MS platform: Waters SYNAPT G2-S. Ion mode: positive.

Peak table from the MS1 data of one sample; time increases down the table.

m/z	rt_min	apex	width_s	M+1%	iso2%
161.060	18.50	4.4e2	2	-	-
519.323	18.50	2.7e2	1	-	-
410.793	18.50	2.6e2	2	-	-
466.812	18.50	2.4e2	2	-	-
564.355	18.51	3.2e2	2	-	-
317.200	18.51	2.9e2	1	-	-
488.353	18.51	2.8e2	2	-	-
645.540	18.52	2.7e2	1	-	-
157.976	18.52	2.6e2	5	-	-
104.993	18.52	2.4e2	2	-	-
544.381	18.52	2.8e2	1	-	-
463.248	18.53	4.7e2	4	-	-
381.804	18.53	2.8e2	4	-	-
329.250	18.53	2.7e2	4	-	-
550.335	18.53	3.7e2	2	-	-
434.234	18.53	2.5e2	2	-	-
454.439	18.54	4.1e2	2	-	-
333.335	18.54	3.4e2	9	-	-
332.228	18.54	4.1e2	3	-	-
633.393	18.54	2.8e2	8	-	-
407.222	18.54	2.6e2	16	-	-
161.062	18.54	3.2e2	2	-	-
329.253	18.54	2.9e2	5	-	-
550.313	18.55	2.9e2	5	-	-
294.219	18.55	3.7e2	6	-	-
270.318	18.55	2.8e2	5	-	-
519.322	18.55	2.3e2	2	-	-
451.824	18.55	2.3e2	1	-	-
410.291	18.55	3.7e2	3	-	-
373.260	18.55	3.5e2	2	-	-
369.285	18.56	2.5e2	1	-	-
317.197	18.56	2.5e2	3	52	-
429.281	18.56	2.4e2	4	-	-
551.335	18.56	2.4e2	1	-	-
564.337	18.57	2.4e2	2	-	-
317.200	18.57	3.4e2	1	-	-
414.956	18.57	3.4e2	3	-	-
463.254	18.57	2.7e2	2	-	-
157.171	18.58	3.5e2	5	-	-
367.928	18.58	3.2e2	1	-	-
474.329	18.58	2.4e2	3	-	-
564.351	18.58	3.3e2	2	-	-
491.324	18.58	2.3e2	4	-	-
279.095	18.58	4.6e2	3	-	-
645.538	18.59	2.4e2	5	-	-
550.323	18.60	3.7e2	5	-	-
444.351	18.61	3.2e2	2	-	-
161.060	18.61	2.9e2	3	-	-
102.969	18.61	2.8e2	7	-	-
410.285	18.61	2.4e2	3	-	-
433.257	18.61	3.7e2	5	-	-
478.265	18.62	4.4e2	4	-	-
466.315	18.62	3.7e2	3	-	-
528.882	18.62	2.9e2	2	-	-
240.233	18.62	4.4e2	3	-	-
558.420	18.62	2.3e2	5	-	-
333.336	18.63	4.5e2	5	-	-
373.263	18.63	3.4e2	4	-	-
426.076	18.63	2.7e2	1	-	-
868.156	18.63	2.4e2	4	-	-
157.975	18.63	2.3e2	7	-	-
171.151	18.63	2.5e2	2	-	-
466.320	18.64	3.9e2	4	-	-
452.325	18.64	3.2e2	2	-	-
382.291	18.65	3.7e2	5	-	-
562.318	18.65	2.5e2	4	-	-
550.317	18.65	4.0e2	3	-	-
410.288	18.66	3.0e2	3	-	-
294.222	18.66	2.4e2	4	-	-
564.350	18.69	3.7e2	4	-	-
503.325	18.69	2.8e2	7	-	-
551.393	18.69	2.7e2	3	-	-
425.079	18.70	4.5e2	2	-	-
528.884	18.70	3.1e2	4	-	-
488.353	18.70	3.0e2	4	42	-
396.266	18.70	2.5e2	6	-	-
129.103	18.70	2.4e2	13	-	-
474.324	18.70	3.9e2	5	-	-
466.820	18.70	3.7e2	1	-	-
564.337	18.71	2.9e2	4	-	-
337.362	18.71	2.3e2	1	-	-
410.291	18.71	3.9e2	3	-	-
550.334	18.71	2.9e2	4	-	-
355.072	18.72	3.9e2	4	-	-
490.407	18.72	3.6e2	4	-	-
551.386	18.72	3.9e2	4	-	-
59.061	18.72	4.0e2	9	-	-
454.433	18.72	3.2e2	1	-	-
552.384	18.72	2.3e2	3	-	-
434.253	18.73	2.3e2	1	-	-
562.314	18.73	2.4e2	1	-	-
452.318	18.74	4.6e2	4	-	-
369.286	18.74	2.3e2	3	-	-
382.287	18.74	3.1e2	7	-	-
388.254	18.74	2.9e2	6	-	-
170.131	18.74	2.7e2	3	-	-
240.234	18.74	3.4e2	3	-	-
434.235	18.74	2.4e2	1	-	-
329.252	18.75	3.3e2	5	-	-
358.127	18.75	2.7e2	2	-	-
633.395	18.75	2.6e2	5	-	-
540.449	18.75	2.4e2	4	-	-
147.012	18.75	2.3e2	3	-	-
399.273	18.76	3.0e2	2	-	-
381.801	18.76	2.6e2	3	-	-
382.293	18.77	2.8e2	3	-	-
550.317	18.78	2.7e2	5	-	-
633.388	18.78	2.6e2	5	-	-
551.893	18.78	2.8e2	1	-	-
564.333	18.78	2.5e2	1	-	-
353.353	18.78	3.4e2	17	-	-
466.318	18.79	3.8e2	3	-	-
503.325	18.79	3.0e2	3	-	-
536.881	18.79	2.4e2	1	-	-
463.300	18.79	2.3e2	1	-	-
467.124	18.79	4.6e2	8	-	-
444.352	18.79	2.4e2	4	-	-
425.079	18.80	4.6e2	4	-	-
588.379	18.80	2.7e2	4	-	-
451.321	18.80	3.9e2	7	-	-
452.323	18.80	2.8e2	2	-	-
478.267	18.80	4.6e2	6	41	-
551.888	18.80	3.4e2	2	-	-
223.065	18.80	2.4e2	9	-	-
373.259	18.81	4.4e2	5	-	-
466.316	18.81	4.1e2	2	-	-
564.358	18.82	2.4e2	3	-	-
268.303	18.82	4.4e2	4	-	-
564.347	18.82	3.5e2	2	-	-
559.387	18.82	2.9e2	1	-	-
371.103	18.83	4.6e2	7	-	-
407.222	18.84	3.0e2	7	-	-
564.336	18.84	2.7e2	2	-	-
503.320	18.84	2.4e2	2	-	-
373.254	18.84	3.0e2	2	-	-
240.235	18.84	2.4e2	4	-	-
434.246	18.84	4.1e2	2	36	-
396.264	18.85	2.9e2	2	-	-
490.413	18.85	3.9e2	5	33	-
410.291	18.85	4.2e2	3	46	-
544.307	18.85	2.8e2	4	-	-
451.825	18.85	2.8e2	2	-	-
369.287	18.86	3.1e2	2	-	-
351.053	18.86	2.8e2	1	-	-
463.309	18.86	2.6e2	1	-	-
550.335	18.86	3.1e2	2	-	-
281.054	18.86	2.5e2	3	-	-
426.074	18.86	2.4e2	2	-	-
451.351	18.86	3.8e2	2	-	-
170.130	18.87	4.1e2	6	-	-
463.249	18.87	4.1e2	7	-	-
415.357	18.87	2.3e2	1	-	-
258.280	18.87	3.7e2	2	-	-
374.937	18.87	2.6e2	1	-	-
544.383	18.87	2.3e2	2	56	-
382.290	18.87	3.4e2	2	-	-
443.297	18.87	2.4e2	2	-	-
374.255	18.88	4.2e2	3	-	-
374.259	18.88	3.8e2	4	-	-
351.058	18.88	2.9e2	11	-	-
161.060	18.88	2.3e2	3	-	-
367.924	18.89	2.3e2	1	-	-
551.889	18.89	2.6e2	7	-	-
503.327	18.89	3.1e2	3	-	-
590.430	18.89	2.3e2	5	-	-
157.976	18.92	3.5e2	3	-	-
466.818	18.92	2.8e2	3	-	-
488.353	18.92	2.4e2	3	-	-
529.382	18.94	3.1e2	2	49	-
450.823	18.95	3.6e2	3	-	-
550.318	18.95	3.5e2	2	-	-
161.062	18.95	2.6e2	2	-	-
262.982	18.96	2.7e2	2	-	-
395.766	18.96	4.1e2	2	-	-
336.347	18.96	3.0e2	8	-	-
355.071	18.97	4.5e2	2	-	-
270.219	18.97	2.9e2	3	-	-
407.223	18.98	2.7e2	1	-	-
381.800	18.98	3.3e2	2	-	-
544.381	18.98	2.5e2	3	-	-
433.256	18.98	3.9e2	5	-	-
540.447	18.99	2.5e2	2	-	-
374.760	18.99	2.4e2	4	-	-
170.130	18.99	2.3e2	2	-	-
502.373	18.99	2.3e2	2	-	-
317.196	18.99	4.5e2	1	-	-
434.239	18.99	3.9e2	3	-	-
351.058	18.99	3.1e2	4	-	-
410.794	18.99	2.8e2	3	-	-
371.097	18.99	2.3e2	1	-	-
332.227	19.00	2.7e2	2	-	-
240.234	19.01	3.9e2	3	-	-
451.347	19.01	3.4e2	3	-	-
530.383	19.01	2.8e2	2	-	-
373.259	19.02	3.8e2	3	-	-
427.073	19.02	2.4e2	3	-	-
633.387	19.02	3.1e2	3	-	-
468.125	19.02	2.3e2	1	-	-
382.293	19.03	3.2e2	2	-	-
434.238	19.03	2.8e2	1	-	-
528.883	19.03	2.5e2	2	-	-
478.269	19.03	4.2e2	2	37	-
337.359	19.03	4.0e2	4	-	-
129.103	19.04	2.5e2	2	-	-
452.320	19.04	3.0e2	2	-	-
549.336	19.05	4.5e2	2	-	-
374.256	19.06	3.9e2	3	-	-
645.536	19.06	3.4e2	3	-	-
355.071	19.06	4.0e2	7	-	-
388.253	19.06	2.7e2	6	-	-
466.817	19.06	2.5e2	1	-	-
207.033	19.07	2.5e2	1	-	-
170.131	19.07	3.0e2	1	-	-
478.260	19.07	2.7e2	3	-	-
468.125	19.07	2.6e2	2	-	-
373.259	19.07	4.1e2	2	-	-
444.352	19.07	2.6e2	9	-	-
490.416	19.08	3.3e2	3	-	-
559.389	19.08	2.3e2	3	-	-
329.251	19.08	2.5e2	3	-	-
528.887	19.08	2.4e2	3	-	-
507.323	19.08	2.4e2	7	-	-
466.820	19.08	2.4e2	1	-	-
467.124	19.09	4.4e2	8	-	-
270.313	19.09	2.4e2	4	-	-
223.065	19.09	2.3e2	8	-	-
451.322	19.09	4.6e2	3	-	-
258.281	19.09	3.3e2	2	-	-
59.061	19.11	2.9e2	4	-	-
407.220	19.12	3.1e2	3	-	-
633.382	19.12	2.5e2	4	-	-
374.940	19.12	2.7e2	5	-	-
170.129	19.13	4.2e2	15	-	-
356.071	19.13	2.3e2	10	-	-
338.972	19.16	3.9e2	3	-	-
450.824	19.16	3.8e2	3	-	-
382.292	19.16	3.5e2	3	-	-
849.197	19.16	2.7e2	4	-	-
466.819	19.16	2.6e2	6	-	-
381.802	19.16	2.8e2	1	-	-
519.320	19.16	2.8e2	1	-	-
588.382	19.16	2.3e2	2	-	-
645.533	19.17	3.8e2	2	-	-
415.361	19.17	3.5e2	4	-	-
373.257	19.17	3.3e2	1	-	-
566.282	19.17	3.2e2	4	-	-
607.312	19.17	3.5e2	4	43	-
466.314	19.17	2.9e2	4	-	-
161.061	19.17	2.8e2	6	-	-
562.316	19.17	2.8e2	4	-	-
434.247	19.18	3.9e2	1	-	-
478.260	19.18	3.0e2	2	-	-
551.889	19.18	2.9e2	4	-	-
351.056	19.18	2.7e2	4	-	-
550.316	19.19	2.8e2	10	-	-
503.327	19.19	2.8e2	6	-	-
329.252	19.19	2.7e2	1	-	-
426.074	19.20	2.9e2	2	-	-
382.294	19.21	3.0e2	2	-	-
279.092	19.21	3.6e2	2	-	-
396.262	19.21	2.7e2	3	-	-
505.270	19.21	2.6e2	1	53	-
452.319	19.21	2.5e2	2	-	-
294.217	19.22	4.6e2	1	-	-
310.331	19.22	2.4e2	4	-	-
111.092	19.23	4.5e2	4	-	-
444.350	19.23	2.8e2	1	-	-
388.253	19.23	2.8e2	7	-	-
564.346	19.23	2.3e2	1	-	-
207.034	19.23	2.3e2	3	-	-
549.333	19.24	3.7e2	2	-	-
329.252	19.24	2.7e2	2	-	-
223.064	19.24	2.5e2	2	-	-
139.124	19.24	2.4e2	6	-	-
551.390	19.24	3.8e2	4	-	-
451.321	19.25	3.7e2	5	-	-
353.353	19.25	2.9e2	11	-	-
356.072	19.25	2.4e2	4	-	-
452.320	19.28	4.1e2	2	-	-
341.098	19.28	2.4e2	1	-	-
382.289	19.28	3.5e2	1	-	-
374.257	19.28	3.3e2	7	-	-
337.359	19.28	3.2e2	5	-	-
317.199	19.28	2.8e2	12	-	-
475.248	19.28	2.3e2	11	-	-
333.331	19.29	3.1e2	2	-	-
338.971	19.29	2.7e2	9	-	-
564.349	19.29	3.6e2	3	-	-
351.058	19.29	3.0e2	5	-	-
410.295	19.29	2.3e2	3	43	-
466.316	19.30	4.3e2	3	-	-
407.220	19.30	3.7e2	1	-	-
454.442	19.30	3.3e2	2	-	-
559.387	19.30	2.6e2	4	-	-
212.239	19.31	2.3e2	4	-	-
502.379	19.31	2.9e2	3	-	-
427.075	19.31	2.5e2	6	-	-
528.882	19.32	3.0e2	2	-	-
410.791	19.32	2.7e2	2	-	-
373.258	19.32	3.4e2	3	-	-
519.320	19.32	2.8e2	4	-	-
530.383	19.32	2.4e2	6	-	-
262.982	19.32	2.3e2	3	-	-
497.236	19.33	4.6e2	2	-	-
329.252	19.33	3.3e2	1	-	-
294.217	19.33	2.9e2	1	-	-
503.321	19.33	2.4e2	7	-	-
616.465	19.33	2.3e2	2	-	-
323.083	19.33	4.4e2	5	-	-
303.739	19.33	3.7e2	1	-	-
507.326	19.33	3.0e2	5	-	-
533.177	19.33	2.7e2	3	-	-
161.060	19.33	2.4e2	10	-	-
207.033	19.34	2.5e2	6	-	-
507.320	19.34	2.5e2	4	-	-
593.197	19.34	3.3e2	5	-	-
551.394	19.34	2.4e2	1	-	-
645.531	19.34	2.3e2	3	-	-
588.381	19.35	3.1e2	5	-	-
157.976	19.35	2.8e2	6	-	-
452.822	19.35	2.4e2	3	-	-
466.819	19.35	2.4e2	7	-	-
553.283	19.35	4.6e2	4	-	-
264.064	19.35	3.6e2	6	-	-
336.347	19.35	3.4e2	2	-	-
503.294	19.35	2.3e2	4	-	-
518.212	19.35	4.1e2	2	-	-
550.313	19.36	3.3e2	4	-	-
342.097	19.36	3.0e2	5	-	-
551.387	19.36	2.3e2	3	-	-
463.251	19.36	4.4e2	4	-	-
519.322	19.39	2.6e2	4	-	-
332.229	19.39	2.3e2	5	-	-
410.291	19.40	3.8e2	3	51	-
563.346	19.40	3.1e2	4	-	-
212.238	19.40	2.6e2	4	-	-
467.122	19.41	4.3e2	5	-	-
450.825	19.41	3.1e2	2	-	-
410.290	19.42	3.6e2	3	29	-
444.352	19.42	3.2e2	2	-	-
545.311	19.45	2.8e2	2	-	-
270.316	19.45	2.5e2	7	-	-
451.346	19.45	2.4e2	1	-	-
551.390	19.46	3.2e2	2	-	-
317.200	19.46	3.1e2	3	-	-
564.339	19.47	2.8e2	1	-	-
529.381	19.47	3.4e2	2	-	-
333.340	19.47	2.9e2	3	-	-
468.126	19.47	2.8e2	2	-	-
396.263	19.47	2.7e2	4	-	-
329.249	19.47	2.3e2	2	-	-
551.386	19.48	2.3e2	5	-	-
426.080	19.48	3.1e2	2	-	-
426.074	19.48	3.0e2	1	-	-
393.107	19.48	2.6e2	1	-	-
549.332	19.49	3.4e2	2	-	-
528.882	19.49	3.1e2	2	-	-
463.253	19.49	3.0e2	1	-	-
337.359	19.50	3.4e2	6	-	-
564.355	19.50	2.4e2	2	-	-
170.129	19.50	3.7e2	4	-	-
452.823	19.51	2.3e2	6	-	-
474.326	19.51	4.4e2	1	-	-
451.321	19.51	3.7e2	4	44	-
420.970	19.51	2.8e2	2	-	-
466.817	19.51	2.4e2	2	-	-
395.761	19.51	3.0e2	4	-	-
395.765	19.52	4.2e2	3	-	-
551.888	19.52	3.0e2	2	-	-
564.335	19.52	2.7e2	3	-	-
281.052	19.53	4.3e2	8	-	-
347.315	19.54	2.6e2	2	-	-
519.323	19.54	2.5e2	2	-	-
551.392	19.54	2.8e2	2	-	-
372.101	19.54	2.7e2	3	-	-
329.250	19.54	2.3e2	7	-	-
466.324	19.55	2.3e2	6	-	-
434.239	19.55	3.5e2	4	-	-
864.274	19.55	3.4e2	1	-	-
507.116	19.55	3.2e2	1	-	-
552.385	19.55	2.4e2	2	-	-
478.261	19.56	3.1e2	4	-	-
294.219	19.56	3.9e2	5	-	-
503.326	19.56	3.2e2	3	-	-
429.285	19.56	3.1e2	2	-	-
843.302	19.56	2.8e2	2	65	-
242.285	19.57	4.2e2	1	-	-
245.067	19.57	2.4e2	5	-	-
645.539	19.57	2.4e2	7	-	-
410.288	19.57	3.3e2	3	-	-
256.301	19.57	3.1e2	14	-	-
371.105	19.57	3.1e2	1	-	-
338.969	19.57	3.1e2	9	-	-
466.315	19.58	3.9e2	3	-	-
454.440	19.58	2.7e2	9	-	-
170.130	19.58	2.4e2	1	-	-
388.251	19.58	2.4e2	6	39	-
279.094	19.58	4.3e2	8	-	-
426.073	19.58	2.3e2	1	-	-
323.270	19.58	2.3e2	5	-	-
